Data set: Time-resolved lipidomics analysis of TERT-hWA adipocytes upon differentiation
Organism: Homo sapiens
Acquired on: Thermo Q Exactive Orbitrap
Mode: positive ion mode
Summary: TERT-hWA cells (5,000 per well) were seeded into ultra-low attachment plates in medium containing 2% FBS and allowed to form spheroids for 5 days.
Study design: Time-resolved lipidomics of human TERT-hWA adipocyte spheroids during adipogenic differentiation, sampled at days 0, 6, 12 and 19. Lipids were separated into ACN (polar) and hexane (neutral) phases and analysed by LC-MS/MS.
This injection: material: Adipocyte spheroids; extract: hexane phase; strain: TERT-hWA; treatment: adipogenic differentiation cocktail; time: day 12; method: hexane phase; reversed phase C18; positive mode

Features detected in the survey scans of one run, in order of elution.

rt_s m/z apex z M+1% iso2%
1920 701.2563 4.4e4 - - -
1922 349.0604 1.1e5 - - -
1922 283.1519 9.6e4 - - -
1922 288.1807 7.4e4 - - -
1922 555.4663 6.5e4 - - -
1922 320.2434 5.4e4 - - -
1922 326.3420 5.0e4 - - -
1922 374.3269 4.1e4 - - -
1925 369.8881 1.7e5 - - -
1925 505.8637 1.5e5 - - -
1925 750.7944 8.0e4 - - -
1925 332.3315 4.6e4 - - -
1925 263.1636 4.3e4 - - -
1928 412.8536 1.8e5 - - -
1928 350.9874 1.7e5 - - -
1928 469.3297 1.4e5 - - -
1928 548.8290 1.1e5 - - -
1928 251.1629 1.0e5 - - -
1928 385.7756 6.7e4 - - -
1928 252.1809 6.2e4 - - -
1928 738.8255 5.3e4 - - -
1928 284.2223 4.6e4 - - -
1928 343.1733 4.4e4 - - -
1930 260.1859 1.7e5 - - -
1930 253.1418 8.3e4 - - -
1930 329.1576 7.6e4 - - -
1930 536.8035 7.4e4 - - -
1930 295.1156 5.5e4 - - -
1930 258.1705 5.5e4 - - -
1930 305.1723 5.0e4 - - -
1930 291.1943 4.3e4 - - -
1930 387.1361 4.2e4 - - -
1930 672.7779 4.2e4 - - -
1933 614.4843 1.8e5 - - -
1933 559.5182 1.4e5 - - -
1933 267.1577 1.1e5 - - -
1933 481.2848 9.8e4 - - -
1933 658.5105 9.7e4 - - -
1933 400.8279 9.3e4 - - -
1933 616.8162 9.0e4 - - -
1933 325.1992 6.3e4 - - -
1933 327.1784 6.2e4 - - -
1933 406.7859 5.5e4 - - -
1933 349.2368 5.3e4 - - -
1933 378.2129 4.8e4 - - -
1933 278.2693 4.8e4 - - -
1933 832.2418 4.7e4 - - -
1936 567.3219 1.4e5 1 41 -
1936 573.8505 1.2e5 - - -
1936 384.2081 1.0e5 - - -
1936 541.4510 6.2e4 - - -
1936 478.9274 6.0e4 - - -
1938 534.8633 1.4e5 - - -
1938 316.2121 5.5e4 - - -
1938 263.0818 5.2e4 - - -
1938 290.1602 5.1e4 - - -
1938 520.4374 5.0e4 - - -
1938 311.1841 4.5e4 - - -
1941 437.8758 1.8e5 - - -
1941 480.8413 1.5e5 - - -
1941 400.2975 8.3e4 - - -
1941 335.2560 6.5e4 - - -
1941 553.1986 5.0e4 - - -
1944 602.8506 9.5e4 - - -
1944 420.9687 8.1e4 - - -
1944 493.8945 5.6e4 - - -
1944 416.3741 5.0e4 - - -
1944 317.1361 4.8e4 - - -
1946 685.4365 1.9e5 - - -
1946 556.4425 1.9e5 - - -
1946 269.1363 1.3e5 - - -
1946 427.8471 9.0e4 - - -
1946 455.3138 7.8e4 - - -
1946 409.9180 6.4e4 - - -
1946 385.1543 6.3e4 - - -
1946 289.1777 6.2e4 - - -
1946 434.7807 5.6e4 - - -
1946 454.2934 5.5e4 - - -
1949 348.9905 1.8e5 - - -
1949 255.1207 7.8e4 - - -
1949 425.9069 7.3e4 - - -
1949 439.8724 6.2e4 - - -
1949 336.5680 6.0e4 - - -
1949 323.1469 5.5e4 - - -
1949 507.8599 5.1e4 - - -
1949 415.3167 5.1e4 - - -
1949 485.3598 4.5e4 - - -
1949 736.5434 4.5e4 - - -
1949 291.9624 4.5e4 - - -
1952 272.9417 3.6e5 - - -
1952 429.2408 2.8e5 - - -
1952 393.2981 2.5e5 1 29 -
1952 262.0507 1.9e5 - - -
1952 570.4371 1.6e5 - - -
1952 313.3660 1.6e5 - - -
1952 271.1155 1.3e5 - - -
1952 709.8259 7.6e4 - - -
1952 560.5217 5.7e4 - - -
1952 464.2928 5.1e4 - - -
1954 379.9170 3.6e5 - - -
1954 515.8925 3.0e5 - - -
1954 354.8947 2.8e5 - - -
1954 365.1059 2.3e5 - - -
1954 311.9294 2.1e5 - - -
1954 281.1734 1.5e5 - - -
1954 261.1101 1.3e5 - - -
1954 335.1748 1.0e5 - - -
1954 304.3002 7.7e4 - - -
1954 317.1940 6.1e4 - - -
1954 432.2812 5.6e4 - - -
1954 341.2669 4.7e4 - - -
1957 447.9046 4.1e5 - - -
1957 600.8833 3.8e5 - - -
1957 299.1105 3.7e5 - - -
1957 476.9045 3.7e5 1 20 -
1957 828.8104 3.3e5 - - -
1957 765.8379 3.3e5 - - -
1957 259.1519 3.0e5 - - -
1957 799.8312 2.9e5 - - -
1957 697.8504 2.8e5 - - -
1957 544.8921 2.8e5 1 18 -
1957 270.9780 2.7e5 - - -
1957 731.8437 2.7e5 - - -
1957 490.8699 2.7e5 - - -
1957 583.8797 2.5e5 - - -
1957 284.3315 2.5e5 - - -
1957 867.8185 2.5e5 - - -
1957 612.8796 2.4e5 1 20 -
1957 833.8254 2.3e5 - - -
1957 351.0998 2.3e5 - - -
1957 663.8560 2.2e5 - - -
1957 896.7968 2.2e5 - - -
1957 558.8575 2.1e5 - - -
1957 423.2756 2.1e5 - - -
1957 401.2624 2.1e5 - - -
1957 277.9105 2.1e5 - - -
1957 901.8124 2.1e5 - - -
1957 964.7848 2.1e5 - - -
1957 680.8668 1.9e5 - - -
1957 626.8453 1.9e5 - - -
1957 315.1782 1.9e5 - - -
1957 651.8676 1.8e5 - - -
1957 694.8328 1.8e5 - - -
1957 719.8540 1.6e5 - - -
1957 1032.7722 1.6e5 - - -
1957 629.8635 1.6e5 - - -
1957 748.8548 1.4e5 - - -
1957 413.8854 1.4e5 - - -
1957 488.9563 1.3e5 - - -
1957 816.8414 1.2e5 - - -
1957 830.8086 1.2e5 - - -
1957 855.8281 1.2e5 - - -
1957 787.8420 1.2e5 - - -
1957 762.8208 1.2e5 - - -
1957 359.2408 1.2e5 - - -
1957 345.8978 1.2e5 - - -
1957 399.3086 1.2e5 - - -
1957 1100.7605 1.1e5 - - -
1957 443.3347 1.1e5 - - -
1957 261.1312 1.1e5 - - -
1957 271.1526 1.1e5 - - -
1957 301.1624 1.0e5 - - -
1957 923.8157 1.0e5 - - -
1957 331.2098 1.0e5 - - -
1957 884.8307 9.9e4 - - -
1957 379.2495 9.9e4 - - -
1957 898.7967 9.5e4 - - -
1957 368.4255 9.5e4 - - -
1957 847.3305 9.1e4 - - -
1957 481.8732 8.9e4 - - -
1957 313.2357 8.9e4 - - -
1957 429.3195 8.7e4 - - -
1957 355.2818 7.9e4 - - -
1957 271.1893 7.3e4 - - -
1957 256.0795 6.8e4 - - -
1957 269.0746 6.7e4 - - -
1957 287.1470 6.7e4 - - -
1957 966.7838 6.6e4 - - -
1957 283.9732 6.1e4 - - -
1957 317.9028 6.1e4 - - -
1957 414.1836 5.6e4 - - -
1957 385.2923 5.5e4 - - -
1957 305.1579 5.1e4 - - -
1960 1076.7966 3.6e5 - - -
1960 324.2173 3.2e5 1 21 -
1960 907.3285 3.2e5 2 115 -
1960 1144.7832 3.0e5 - - -
1960 846.8266 2.6e5 - - -
1960 812.8326 2.5e5 2 50 -
1960 744.8453 2.5e5 - - -
1960 257.1362 2.0e5 - - -
1960 880.8205 1.9e5 - - -
1960 317.1152 1.7e5 - - -
1960 982.8022 1.7e5 - - -
1960 710.8514 1.5e5 - - -
1960 875.8094 1.3e5 - - -
1960 676.8575 1.3e5 - - -
1960 705.8424 1.2e5 - - -
1960 264.9287 1.2e5 - - -
1960 542.9288 1.1e5 - - -
1960 474.9405 9.9e4 - - -
1960 549.8609 9.8e4 - - -
1960 406.9532 9.2e4 - - -
1960 332.9161 8.4e4 - - -
1960 258.1316 8.2e4 - - -
1960 437.3464 6.3e4 - - -
1962 368.8831 3.8e5 - - -
1962 436.8711 3.2e5 - - -
1962 650.8509 2.9e5 - - -
1962 786.8262 2.2e5 - - -
1962 718.8389 2.2e5 - - -
1962 572.8471 1.9e5 - - -
1962 778.8389 1.8e5 2 85 -
1962 640.8345 1.7e5 - - -
1962 948.8076 1.6e5 2 61 -
1962 854.8135 1.6e5 - - -
1962 346.0098 1.4e5 - - -
1962 914.8139 1.4e5 - - -
1962 922.8013 1.0e5 - - -
1962 739.8348 1.0e5 - - -
1962 1011.7829 9.5e4 - - -
1962 773.8292 9.2e4 - - -
1962 358.2511 8.8e4 - - -
1962 841.8156 8.8e4 - - -
1962 1084.7836 8.1e4 - - -
1962 980.7672 7.3e4 - - -
1962 943.7971 6.8e4 - - -
1962 671.8476 6.5e4 - - -
1962 276.1921 5.5e4 - - -
1962 1048.7538 4.8e4 - - -
1965 271.0332 2.2e5 - - -
1965 283.2134 7.3e4 - - -
1965 269.1977 6.5e4 - - -
1965 437.2550 5.8e4 - - -
1965 459.2685 5.2e4 - - -
1965 393.2286 5.0e4 - - -
1965 352.1031 3.5e4 - - -
1965 503.2947 3.5e4 - - -
1965 917.7913 3.4e4 - - -
1965 285.0489 2.8e4 - - -
1970 355.0121 8.0e4 - - -
1970 357.0090 4.6e4 - - -
1970 850.7962 3.8e4 - - -
1970 314.0979 3.7e4 - - -
1970 252.1601 3.2e4 - - -
1970 986.7722 2.1e4 - - -
1973 442.8706 1.0e5 - - -
1973 306.8953 9.9e4 - - -
1973 510.8584 9.0e4 - - -
1973 374.8829 7.5e4 - - -
1973 578.8456 6.2e4 - - -
1973 646.8331 5.4e4 - - -
1973 714.8209 4.5e4 - - -
1973 782.8089 4.2e4 - - -
1973 444.8658 3.6e4 - - -
1973 308.8908 3.4e4 - - -
1973 512.8534 3.2e4 - - -
1973 376.8782 3.1e4 - - -
1973 580.8409 2.9e4 - - -
1973 359.0076 2.4e4 - - -
1973 656.8087 1.5e4 - - -
1973 712.8210 1.4e4 - - -
1975 355.2871 2.7e4 - - -
1975 764.8347 2.3e4 - - -
1975 832.8214 2.1e4 - - -
1975 274.9427 2.0e4 - - -
1975 341.9340 1.9e4 - - -
1975 439.8736 1.8e4 - - -
1975 478.9054 1.8e4 - - -
1975 507.8611 1.7e4 - - -
1975 614.8816 1.6e4 - - -
1975 342.9297 1.5e4 - - -
1975 792.7833 1.4e4 - - -
1975 256.0627 1.3e4 - - -
1975 266.1016 1.0e4 - - -
1978 696.8474 3.2e4 - - -
1978 384.8576 2.7e4 - - -
1978 277.1765 2.6e4 - - -
1978 686.8268 2.6e4 - - -
1978 273.9460 2.2e4 - - -
1978 516.8152 2.1e4 - - -
1978 644.8339 2.0e4 - - -
1978 822.7998 1.8e4 - - -
1978 562.8188 1.7e4 - - -
1978 652.7906 1.5e4 - - -
1978 371.8856 1.4e4 - - -
1978 630.8074 1.3e4 - - -
1978 522.9012 1.1e4 - - -
1981 560.8729 6.4e4 - - -
1981 482.8656 4.5e4 - - -
1981 628.8599 4.4e4 - - -
1981 550.8525 3.9e4 - - -
1981 618.8398 3.1e4 - - -
1981 316.8701 3.0e4 - - -
1981 578.8048 2.8e4 - - -
1981 508.8588 2.7e4 - - -
1981 576.8460 2.4e4 - - -
1981 448.8275 2.4e4 - - -
1981 380.8396 2.2e4 - - -
1981 754.8140 2.1e4 - - -
1981 646.7934 2.0e4 - - -
1981 303.8978 1.9e4 - - -
1981 584.8031 1.8e4 - - -
1981 466.8794 1.5e4 - - -
1981 398.8916 1.3e4 - - -
1981 437.8757 1.2e4 - - -
1981 276.1447 1.1e4 - - -
1981 718.7788 9.0e3 - - -
1981 302.8919 8.6e3 - - -
1984 492.8856 8.1e4 - - -
1984 442.8283 5.3e4 - - -
1984 414.8781 4.9e4 - - -
1984 510.8163 4.2e4 - - -
1984 440.8710 3.4e4 - - -
1984 634.8186 3.3e4 - - -
1984 358.8549 3.0e4 - - -
1984 494.8316 2.3e4 - - -
1984 702.8055 2.2e4 - - -
1984 312.8521 1.9e4 - - -
1984 838.7809 1.8e4 - - -
1984 770.7937 1.7e4 - - -
1984 624.7957 1.5e4 - - -
1984 556.8071 1.4e4 - - -
1984 674.8546 1.3e4 - - -
1984 330.9039 1.1e4 - - -
1984 504.8423 1.1e4 - - -
1984 360.8517 1.1e4 - - -
1984 692.7824 9.7e3 - - -
1984 314.8473 7.7e3 - - -
1986 374.8402 7.3e4 - - -
1986 346.8897 5.9e4 1 16 15
1986 566.8306 4.2e4 - - -
1986 426.8433 2.4e4 - - -
1986 606.8668 1.5e4 - - -
1986 582.8033 1.5e4 - - -
1986 516.7727 1.4e4 - - -
1986 650.7910 1.4e4 - - -
1986 404.8488 1.2e4 - - -
1986 292.8643 1.1e4 - - -
1986 690.8318 1.1e4 - - -
1986 317.8864 1.0e4 - - -
1986 390.8143 1.0e4 - - -
1986 458.8023 9.6e3 - - -
1986 454.7844 8.4e3 - - -
1989 470.8919 3.3e4 - - -
1989 420.8339 1.9e4 - - -
1989 640.7761 1.4e4 - - -
1989 680.8106 1.2e4 - - -
1989 708.7632 1.2e4 - - -
1989 696.7883 1.2e4 - - -
1989 432.8000 1.1e4 - - -
1989 386.9257 1.1e4 - - -
1989 318.9385 1.1e4 - - -
1989 377.8423 9.9e3 - - -
1989 748.7984 9.1e3 - - -
1989 588.7604 8.6e3 - - -
1989 764.7759 8.5e3 - - -
1989 366.8084 8.5e3 - - -
1992 278.9017 6.4e4 1 13 23
1992 538.8791 2.4e4 - - -
1992 612.8230 1.5e4 - - -
1992 448.7849 1.1e4 - - -
1992 356.1929 9.8e3 - - -
1992 386.7960 9.7e3 - - -
1992 618.7787 9.1e3 - - -
1992 472.7954 8.3e3 - - -
1992 562.7607 7.8e3 - - -
1995 352.8464 3.3e4 - - -
1995 476.8487 2.4e4 - - -
1995 262.9163 1.0e4 - - -
1995 520.7727 9.9e3 - - -
1995 394.9737 9.6e3 - - -
1995 557.3502 8.1e3 - - -
1997 402.9035 3.8e4 1 28 -
1997 270.9717 3.1e4 - - -
1997 408.8607 1.8e4 - - -
1997 482.8038 1.5e4 - - -
1997 578.7444 1.3e4 - - -
1997 308.8483 9.3e3 - - -
1997 285.8913 9.3e3 - - -
1997 414.8174 9.2e3 - - -
1997 702.7444 8.2e3 - - -
1997 366.2498 7.7e3 - - -
2000 330.8637 3.0e4 - - -
2000 436.8549 1.1e4 - - -
2000 510.7983 8.2e3 - - -
2006 326.9865 1.8e4 - - -
2006 307.9549 1.8e4 - - -
2006 400.9304 1.3e4 - - -
2006 368.8661 1.0e4 - - -
2006 251.9407 1.0e4 - - -
2006 606.8062 9.2e3 - - -
2006 341.9785 9.1e3 - - -
2006 341.9054 8.2e3 - - -
2006 274.2383 7.8e3 - - -
2006 298.2470 7.7e3 - - -
2008 538.8189 9.7e3 - - -
2008 420.9012 9.6e3 - - -
2008 464.8754 9.3e3 - - -
2008 373.9695 8.7e3 - - -
